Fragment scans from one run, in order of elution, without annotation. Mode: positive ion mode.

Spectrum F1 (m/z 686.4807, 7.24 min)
197.930: 587; 250.040: 543; 284.813: 522; 285.020: 848; 310.976: 718; 347.029: 718; 351.829: 1000; 354.263: 609; 359.858: 630; 380.963: 522; 400.184: 522; 400.982: 587; 401.006: 543; 403.146: 652; 412.791: 761; 429.095: 718; 444.722: 500; 447.372: 522; 480.743: 805; 521.220: 500; 596.174: 630; 684.601: 609

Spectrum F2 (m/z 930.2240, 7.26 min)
191.904: 243; 290.878: 208; 297.083: 264; 355.071: 514; 356.079: 257; 357.065: 465; 362.919: 590; 373.121: 444; 374.095: 229; 393.845: 278; 404.760: 403; 404.832: 208; 437.880: 299; 448.116: 271; 467.743: 236; 576.831: 222; 622.949: 264; 632.989: 243; 638.389: 278; 639.832: 354; 682.363: 257; 930.229: 1000

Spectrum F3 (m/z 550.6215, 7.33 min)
80.948: 63; 90.974: 110; 122.980: 45; 216.924: 136; 236.977: 59; 254.940: 75; 298.313: 43; 298.352: 269; 299.350: 61; 316.876: 51; 323.120: 94; 375.086: 47; 387.060: 45; 399.054: 83; 423.931: 51; 429.768: 57; 431.250: 65; 480.757: 45; 530.262: 43; 547.383: 63; 548.619: 69; 550.630: 1000

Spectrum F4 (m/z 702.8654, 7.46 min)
90.974: 207; 151.075: 112; 158.963: 435; 174.940: 83; 195.920: 86; 223.921: 107; 226.953: 1000; 294.936: 130; 300.902: 86; 348.885: 83; 362.927: 367; 364.850: 101; 371.173: 112; 430.867: 234; 430.918: 476; 431.917: 195; 432.810: 104; 432.917: 83; 448.883: 83; 498.896: 189; 582.885: 98; 604.797: 86

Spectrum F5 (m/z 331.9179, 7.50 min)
122.944: 84; 133.858: 151; 167.881: 77; 176.880: 74; 184.903: 107; 191.790: 68; 200.877: 126; 206.894: 74; 207.128: 72; 210.872: 68; 217.869: 98; 219.864: 68; 228.879: 427; 230.874: 75; 246.893: 117; 250.868: 96; 268.871: 226; 269.880: 86; 286.886: 1000; 288.877: 166; 309.901: 210; 330.360: 84

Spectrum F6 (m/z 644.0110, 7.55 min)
120.078: 89; 137.134: 122; 162.917: 72; 178.888: 92; 184.169: 89; 188.920: 108; 221.062: 64; 226.849: 97; 266.081: 86; 330.815: 69; 405.220: 72; 415.766: 67; 434.326: 100; 477.794: 111; 490.754: 72; 495.734: 103; 582.187: 97; 583.673: 92; 599.011: 83; 621.601: 69; 632.590: 111; 644.009: 1000

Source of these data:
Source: Homo sapiens
Acquired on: maXis
Preparation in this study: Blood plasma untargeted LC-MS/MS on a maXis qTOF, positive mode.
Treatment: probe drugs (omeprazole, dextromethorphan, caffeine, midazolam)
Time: 060 min after dosing
Clinical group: before antibiotics
Material: blood plasma
Project: INN - Drug Metabolism Blood
